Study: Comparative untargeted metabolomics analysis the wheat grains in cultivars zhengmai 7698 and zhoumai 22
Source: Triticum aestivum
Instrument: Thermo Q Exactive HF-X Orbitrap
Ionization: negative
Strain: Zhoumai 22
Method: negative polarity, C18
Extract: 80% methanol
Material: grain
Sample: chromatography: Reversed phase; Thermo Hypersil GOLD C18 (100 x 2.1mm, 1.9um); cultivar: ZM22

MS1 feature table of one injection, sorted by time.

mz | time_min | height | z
355.0842 | 5.80 | 1.8e6 | -
724.3852 | 5.80 | 1.8e6 | -
509.2605 | 5.80 | 1.6e6 | -
405.2133 | 5.80 | 1.6e6 | -
373.0884 | 5.80 | 1.5e6 | -
485.0268 | 5.80 | 1.3e6 | -
116.9946 | 5.81 | 9.3e6 | -
195.1386 | 5.81 | 6.4e6 | -
375.1664 | 5.81 | 6.4e6 | -
210.9987 | 5.81 | 5.5e6 | -
133.0649 | 5.81 | 4.2e6 | -
443.1540 | 5.81 | 1.6e6 | -
307.1164 | 5.82 | 6.5e6 | -
334.9954 | 5.82 | 4.8e6 | -
138.0187 | 5.82 | 3.5e6 | -
677.3401 | 5.82 | 3.3e6 | -
253.0101 | 5.82 | 3.1e6 | -
721.3664 | 5.82 | 2.6e6 | -
356.2081 | 5.82 | 2.5e6 | -
260.9800 | 5.82 | 2.2e6 | -
161.0013 | 5.82 | 1.7e6 | -
597.3393 | 5.82 | 1.6e6 | -
296.9808 | 5.82 | 1.4e6 | -
220.9840 | 5.83 | 6.4e6 | -
321.0173 | 5.83 | 5.9e6 | -
248.9792 | 5.83 | 5.8e6 | -
333.0176 | 5.83 | 5.5e6 | -
201.1128 | 5.83 | 5.4e6 | -
190.9926 | 5.83 | 4.0e6 | -
221.0033 | 5.83 | 3.3e6 | -
333.1557 | 5.83 | 2.9e6 | -
169.0863 | 5.83 | 2.6e6 | -
419.1667 | 5.83 | 2.2e6 | -
247.0195 | 5.83 | 2.0e6 | -
766.3599 | 5.83 | 1.5e6 | -
625.3453 | 5.83 | 1.5e6 | -
214.9933 | 5.84 | 7.4e6 | -
345.0544 | 5.84 | 4.5e6 | -
164.9961 | 5.84 | 3.6e6 | -
304.9856 | 5.84 | 3.4e6 | -
185.0023 | 5.84 | 2.7e6 | -
319.0385 | 5.84 | 2.7e6 | -
193.0080 | 5.84 | 2.7e6 | -
413.0425 | 5.84 | 2.5e6 | -
335.0334 | 5.84 | 2.5e6 | -
271.0501 | 5.84 | 2.4e6 | -
283.0200 | 5.84 | 2.4e6 | -
341.1095 | 5.84 | 1.5e6 | -
883.2291 | 5.85 | 3.5e6 | -
169.1227 | 5.85 | 2.8e6 | -
377.2809 | 5.86 | 4.1e6 | -
581.3551 | 5.86 | 3.6e6 | -
765.3562 | 5.86 | 3.0e6 | -
443.1353 | 5.86 | 2.2e6 | -
231.0048 | 5.87 | 5.7e6 | -
337.0294 | 5.87 | 5.7e6 | -
341.1971 | 5.87 | 5.6e6 | -
274.9953 | 5.87 | 5.3e6 | -
393.2875 | 5.87 | 5.3e6 | -
239.0900 | 5.87 | 3.9e6 | -
347.0329 | 5.87 | 2.2e6 | -
413.1244 | 5.87 | 1.9e6 | -
459.1303 | 5.87 | 1.8e6 | -
605.2250 | 5.87 | 1.7e6 | -
671.2357 | 5.87 | 1.4e6 | -
224.9954 | 5.88 | 6.4e6 | -
197.0026 | 5.88 | 4.7e6 | -
253.1446 | 5.88 | 2.9e6 | -
361.1872 | 5.88 | 2.3e6 | -
229.1080 | 5.88 | 2.2e6 | -
217.0086 | 5.88 | 2.1e6 | -
213.0139 | 5.88 | 2.0e6 | -
347.2440 | 5.88 | 1.4e6 | -
223.1337 | 5.88 | 1.4e6 | -
769.3873 | 5.89 | 5.5e6 | 1
495.2446 | 5.89 | 2.2e6 | -
405.2503 | 5.89 | 1.3e6 | -
272.9802 | 5.89 | 1.3e6 | -
725.3977 | 5.90 | 4.2e6 | 1
173.1176 | 5.90 | 4.0e6 | -
539.3444 | 5.90 | 3.9e6 | -
176.9966 | 5.90 | 3.3e6 | -
441.1746 | 5.90 | 2.7e6 | -
183.0038 | 5.90 | 2.5e6 | -
839.3933 | 5.90 | 1.7e6 | -
143.0704 | 5.90 | 1.6e6 | -
247.0000 | 5.91 | 9.5e6 | -
228.9896 | 5.91 | 8.9e6 | -
214.1445 | 5.91 | 8.6e6 | -
341.1024 | 5.91 | 6.7e6 | -
353.0240 | 5.91 | 4.8e6 | -
391.2591 | 5.91 | 4.6e6 | -
205.0085 | 5.91 | 3.6e6 | -
285.0164 | 5.91 | 3.0e6 | -
269.1396 | 5.91 | 2.7e6 | -
241.1080 | 5.91 | 2.1e6 | -
335.1715 | 5.91 | 1.8e6 | -
455.2776 | 5.91 | 1.3e6 | -
262.9763 | 5.91 | 7.6e6 | -
675.3219 | 5.91 | 6.8e6 | 1
683.3867 | 5.91 | 6.6e6 | 1
196.9837 | 5.91 | 5.6e6 | -
245.0034 | 5.91 | 5.2e6 | -
631.3320 | 5.91 | 4.9e6 | 1
265.0103 | 5.91 | 3.8e6 | -
140.9947 | 5.91 | 3.4e6 | -
525.1979 | 5.91 | 3.4e6 | -
273.1710 | 5.91 | 3.0e6 | -
709.3991 | 5.91 | 2.8e6 | -
743.3099 | 5.91 | 2.7e6 | -
285.0770 | 5.91 | 2.5e6 | -
399.1086 | 5.91 | 2.1e6 | -
236.9954 | 5.92 | 7.4e6 | -
375.2651 | 5.92 | 4.7e6 | -
767.3718 | 5.92 | 4.6e6 | -
166.9919 | 5.92 | 4.5e6 | -
221.0791 | 5.92 | 3.1e6 | -
385.0304 | 5.92 | 3.0e6 | -
439.2810 | 5.92 | 2.5e6 | -
261.1861 | 5.92 | 2.2e6 | -
673.3060 | 5.92 | 2.2e6 | -
242.9863 | 5.93 | 7.6e6 | -
368.9987 | 5.93 | 6.1e6 | -
375.2761 | 5.93 | 5.8e6 | 1
605.3187 | 5.93 | 5.5e6 | 1
419.2655 | 5.93 | 5.4e6 | -
387.2393 | 5.93 | 5.1e6 | -
336.9925 | 5.93 | 5.0e6 | -
199.0971 | 5.93 | 4.4e6 | -
219.0044 | 5.93 | 4.1e6 | -
277.1082 | 5.93 | 3.4e6 | -
531.2814 | 5.93 | 3.1e6 | -
445.0315 | 5.93 | 2.9e6 | -
155.1069 | 5.93 | 2.5e6 | -
609.3494 | 5.93 | 2.5e6 | -
237.0149 | 5.93 | 2.0e6 | -
235.0193 | 5.93 | 1.7e6 | -
208.9838 | 5.94 | 4.8e6 | -
399.0083 | 5.94 | 4.6e6 | -
381.0180 | 5.94 | 4.1e6 | -
251.0112 | 5.94 | 2.8e6 | -
286.9766 | 5.94 | 2.8e6 | -
321.1556 | 5.94 | 2.1e6 | -
629.3162 | 5.94 | 1.7e6 | -
379.0395 | 5.94 | 1.7e6 | -
465.0384 | 5.94 | 1.3e6 | -
355.0202 | 5.95 | 8.7e6 | -
307.0013 | 5.95 | 7.0e6 | -
216.9888 | 5.95 | 6.6e6 | -
365.0239 | 5.95 | 4.3e6 | -
431.0151 | 5.95 | 4.2e6 | -
729.3685 | 5.95 | 3.7e6 | -
297.0165 | 5.95 | 2.4e6 | -
351.0449 | 5.95 | 2.1e6 | -
227.1287 | 5.95 | 1.9e6 | -
501.0200 | 5.95 | 1.8e6 | -
483.0277 | 5.95 | 1.8e6 | -
357.1923 | 5.95 | 1.7e6 | -
575.3072 | 5.95 | 1.6e6 | -
259.0196 | 5.95 | 1.6e6 | -
459.0474 | 5.95 | 1.6e6 | -
533.0266 | 5.95 | 1.5e6 | -
585.2904 | 5.95 | 1.4e6 | -
441.0378 | 5.95 | 1.4e6 | -
487.0045 | 5.95 | 1.3e6 | -
351.0082 | 5.96 | 7.9e6 | -
279.0064 | 5.96 | 6.4e6 | -
383.0146 | 5.96 | 6.2e6 | -
283.0011 | 5.96 | 5.8e6 | -
565.3235 | 5.96 | 5.4e6 | -
415.0210 | 5.96 | 5.0e6 | -
773.3586 | 5.96 | 4.9e6 | 1
771.3433 | 5.96 | 4.5e6 | 1
369.0355 | 5.96 | 4.3e6 | -
463.2190 | 5.96 | 3.9e6 | -
413.0247 | 5.96 | 3.9e6 | -
397.0303 | 5.96 | 3.6e6 | -
587.3057 | 5.96 | 3.6e6 | -
495.0286 | 5.96 | 2.9e6 | -
491.0154 | 5.96 | 2.3e6 | -
393.2751 | 5.96 | 1.7e6 | -
367.0395 | 5.96 | 1.7e6 | -
344.9812 | 5.96 | 1.5e6 | -
221.6489 | 5.96 | 1.3e6 | -
409.1849 | 5.96 | 1.3e6 | -
339.0078 | 5.97 | 8.5e6 | -
367.0022 | 5.97 | 4.6e6 | -
213.1129 | 5.97 | 4.3e6 | -
151.1119 | 5.97 | 3.8e6 | -
727.3531 | 5.97 | 3.8e6 | -
267.1239 | 5.97 | 3.0e6 | -
425.0244 | 5.97 | 2.9e6 | -
317.0226 | 5.97 | 2.8e6 | -
190.9279 | 5.97 | 2.8e6 | -
352.9861 | 5.97 | 2.7e6 | -
174.9977 | 5.97 | 2.6e6 | -
477.0379 | 5.97 | 2.2e6 | -
374.2635 | 5.97 | 2.0e6 | -
301.2022 | 5.97 | 1.9e6 | -
267.0259 | 5.97 | 1.6e6 | -
515.0356 | 5.97 | 1.3e6 | -
222.9993 | 5.98 | 5.6e6 | -
232.9841 | 5.98 | 5.3e6 | -
260.9964 | 5.98 | 4.8e6 | -
271.0614 | 5.98 | 4.0e6 | -
463.0222 | 5.98 | 3.9e6 | -
441.2472 | 5.98 | 2.0e6 | -
213.0741 | 5.98 | 1.9e6 | -
271.0008 | 5.99 | 4.5e6 | -
261.0156 | 5.99 | 3.0e6 | -
413.2165 | 5.99 | 2.0e6 | -
181.0073 | 5.99 | 1.3e6 | -
300.9918 | 6.00 | 6.7e6 | -
284.9970 | 6.00 | 6.2e6 | -
206.9878 | 6.00 | 5.4e6 | -
272.9969 | 6.00 | 5.0e6 | -
238.9941 | 6.00 | 4.8e6 | -
277.0102 | 6.00 | 3.4e6 | -
384.9928 | 6.00 | 3.1e6 | -
281.1760 | 6.00 | 3.0e6 | -
243.0055 | 6.00 | 3.0e6 | -
249.0152 | 6.00 | 2.7e6 | -
275.0130 | 6.00 | 2.2e6 | -
731.3484 | 6.00 | 2.1e6 | -
583.3103 | 6.00 | 1.7e6 | -
407.0334 | 6.00 | 1.7e6 | -
251.0926 | 6.00 | 1.6e6 | -
223.0281 | 6.00 | 1.4e6 | -
225.0142 | 6.00 | 1.3e6 | -
371.0147 | 6.01 | 6.1e6 | -
254.9863 | 6.01 | 6.1e6 | -
269.0021 | 6.01 | 5.8e6 | -
324.9920 | 6.01 | 5.7e6 | -
255.0059 | 6.01 | 4.1e6 | -
236.0961 | 6.01 | 3.6e6 | -
269.0217 | 6.01 | 2.2e6 | -
381.0363 | 6.01 | 1.6e6 | -
245.0207 | 6.01 | 1.4e6 | -
248.9955 | 6.02 | 7.2e6 | -
262.9946 | 6.02 | 6.3e6 | -
223.0949 | 6.02 | 5.4e6 | -
231.1601 | 6.02 | 1.9e6 | -
659.3270 | 6.03 | 6.8e6 | 1
267.0063 | 6.03 | 4.5e6 | -
727.3144 | 6.03 | 2.9e6 | -
271.1091 | 6.03 | 2.0e6 | -
449.0433 | 6.03 | 1.8e6 | -
505.0330 | 6.03 | 1.6e6 | -
296.9971 | 6.04 | 9.8e6 | -
373.0108 | 6.04 | 9.3e6 | -
387.0266 | 6.04 | 6.5e6 | -
615.3367 | 6.04 | 5.8e6 | 1
240.9901 | 6.04 | 5.7e6 | -
485.3123 | 6.04 | 5.2e6 | -
294.9822 | 6.04 | 5.0e6 | -
559.3128 | 6.04 | 4.8e6 | 1
329.1009 | 6.04 | 4.1e6 | -
589.3236 | 6.04 | 3.8e6 | -
311.0129 | 6.04 | 3.7e6 | -
437.1818 | 6.04 | 3.5e6 | -
657.3113 | 6.04 | 3.5e6 | -
289.1660 | 6.04 | 3.5e6 | -
613.3212 | 6.04 | 3.2e6 | -
593.3555 | 6.04 | 3.2e6 | -
309.0164 | 6.04 | 2.8e6 | -
401.0415 | 6.04 | 2.7e6 | -
427.0405 | 6.04 | 2.0e6 | -
439.2318 | 6.04 | 1.9e6 | -
359.0327 | 6.04 | 1.8e6 | -
725.2994 | 6.04 | 1.6e6 | -
400.9879 | 6.04 | 1.5e6 | -
433.0317 | 6.04 | 1.5e6 | -
523.0235 | 6.04 | 1.4e6 | -
326.9887 | 6.05 | 5.4e6 | -
317.1032 | 6.05 | 4.4e6 | -
329.0671 | 6.05 | 3.4e6 | -
341.0222 | 6.05 | 2.2e6 | -
193.0501 | 6.05 | 1.5e6 | -
456.9943 | 6.05 | 1.5e6 | -
367.0200 | 6.06 | 3.5e6 | -
325.1083 | 6.06 | 2.3e6 | -
447.2604 | 6.06 | 1.6e6 | -
263.0116 | 6.07 | 4.0e6 | -
514.2850 | 6.07 | 3.3e6 | -
386.9896 | 6.07 | 3.1e6 | -
417.0367 | 6.07 | 2.1e6 | -
301.1082 | 6.07 | 2.0e6 | -
185.1177 | 6.07 | 2.0e6 | -
489.0371 | 6.07 | 1.7e6 | -
339.1814 | 6.08 | 8.5e6 | -
405.0171 | 6.08 | 8.0e6 | -
358.9950 | 6.08 | 6.7e6 | -
486.2713 | 6.08 | 6.4e6 | -
252.9904 | 6.08 | 5.6e6 | -
298.9946 | 6.08 | 5.2e6 | -
303.0071 | 6.08 | 5.1e6 | -
365.0044 | 6.08 | 4.1e6 | -
327.0072 | 6.08 | 4.0e6 | -
159.1018 | 6.08 | 2.7e6 | -
306.9824 | 6.08 | 2.6e6 | -
284.9810 | 6.08 | 2.1e6 | -
755.3480 | 6.08 | 2.0e6 | -
293.0228 | 6.08 | 1.9e6 | -
559.0417 | 6.08 | 1.8e6 | -
378.9838 | 6.08 | 1.3e6 | -
733.3663 | 6.09 | 8.1e6 | 1
549.3288 | 6.09 | 7.4e6 | 1
269.0460 | 6.09 | 4.2e6 | -
339.0869 | 6.09 | 3.9e6 | -
299.0563 | 6.09 | 3.1e6 | -
175.1122 | 6.09 | 2.4e6 | -
296.1481 | 6.09 | 2.2e6 | -
180.9887 | 6.09 | 2.2e6 | -
327.0255 | 6.09 | 2.2e6 | -
211.0183 | 6.09 | 1.9e6 | -
603.3026 | 6.09 | 1.9e6 | -
711.3579 | 6.09 | 1.8e6 | -
509.0442 | 6.09 | 1.6e6 | -
383.0509 | 6.09 | 1.5e6 | -
329.0037 | 6.10 | 5.7e6 | -
393.1898 | 6.10 | 4.3e6 | -
347.0137 | 6.10 | 3.4e6 | -
295.0193 | 6.10 | 2.4e6 | -
383.0777 | 6.10 | 2.3e6 | -
329.0228 | 6.10 | 2.1e6 | -
250.1425 | 6.10 | 2.1e6 | -
527.0348 | 6.10 | 2.0e6 | -
385.2236 | 6.10 | 1.5e6 | -
171.1019 | 6.11 | 6.0e6 | -
419.0329 | 6.11 | 4.9e6 | -
288.9914 | 6.11 | 4.3e6 | -
416.9991 | 6.11 | 3.8e6 | -
493.0120 | 6.11 | 2.5e6 | -
433.0473 | 6.11 | 2.5e6 | -
361.1299 | 6.11 | 2.3e6 | -
239.0904 | 6.11 | 2.0e6 | -
327.1815 | 6.11 | 2.0e6 | -
379.2970 | 6.11 | 1.9e6 | -
543.3176 | 6.11 | 1.7e6 | -
301.0281 | 6.11 | 1.4e6 | -
323.1866 | 6.12 | 5.0e6 | -
213.1129 | 6.12 | 4.9e6 | -
235.0950 | 6.12 | 2.7e6 | -
443.0523 | 6.12 | 1.4e6 | -
344.9979 | 6.13 | 4.3e6 | -
409.0301 | 6.13 | 2.3e6 | -
413.0421 | 6.13 | 1.5e6 | -
437.0235 | 6.14 | 5.8e6 | -
431.0987 | 6.14 | 4.8e6 | -
331.0011 | 6.14 | 4.4e6 | -
335.0135 | 6.14 | 4.2e6 | -
403.0209 | 6.14 | 4.2e6 | -
447.0275 | 6.14 | 4.1e6 | -
259.0614 | 6.14 | 3.8e6 | -
343.0192 | 6.14 | 3.7e6 | -
397.0930 | 6.14 | 3.3e6 | -
379.0201 | 6.14 | 3.1e6 | -
479.0339 | 6.14 | 3.0e6 | -
391.1744 | 6.14 | 2.4e6 | -
349.0289 | 6.14 | 2.1e6 | -
375.0266 | 6.14 | 2.1e6 | -
351.0252 | 6.14 | 1.8e6 | -
493.0496 | 6.14 | 1.7e6 | -
381.0348 | 6.14 | 1.7e6 | -
523.0212 | 6.14 | 1.7e6 | -
448.9872 | 6.14 | 1.5e6 | -
647.3658 | 6.15 | 8.9e6 | 1
451.0392 | 6.15 | 3.6e6 | -
649.3814 | 6.15 | 2.9e6 | -
209.1180 | 6.15 | 2.4e6 | -
260.9795 | 6.16 | 2.1e6 | -
373.2496 | 6.16 | 2.1e6 | -
361.0288 | 6.16 | 1.7e6 | -
312.9733 | 6.17 | 6.0e6 | -
246.9812 | 6.17 | 5.9e6 | -
146.9865 | 6.17 | 4.0e6 | -
270.9815 | 6.17 | 3.1e6 | -
211.1336 | 6.18 | 8.7e6 | -
253.0507 | 6.18 | 7.8e6 | -
281.0025 | 6.18 | 6.5e6 | -
278.9874 | 6.18 | 5.5e6 | -
279.1212 | 6.18 | 3.7e6 | -
457.1143 | 6.18 | 1.9e6 | -
320.9978 | 6.19 | 6.5e6 | -
266.9865 | 6.19 | 6.3e6 | -
286.9945 | 6.19 | 5.7e6 | -
421.0115 | 6.19 | 5.0e6 | -
229.0091 | 6.19 | 4.9e6 | -
385.0109 | 6.19 | 4.5e6 | -
332.9982 | 6.19 | 4.4e6 | -
413.0050 | 6.19 | 4.3e6 | -
313.0102 | 6.19 | 4.1e6 | -
483.0086 | 6.19 | 4.1e6 | -
418.9959 | 6.19 | 4.0e6 | -
449.0057 | 6.19 | 3.9e6 | -
380.9983 | 6.19 | 3.9e6 | -
293.0037 | 6.19 | 3.8e6 | -
435.0274 | 6.19 | 3.7e6 | -
310.9947 | 6.19 | 3.7e6 | -
292.9856 | 6.19 | 3.7e6 | -
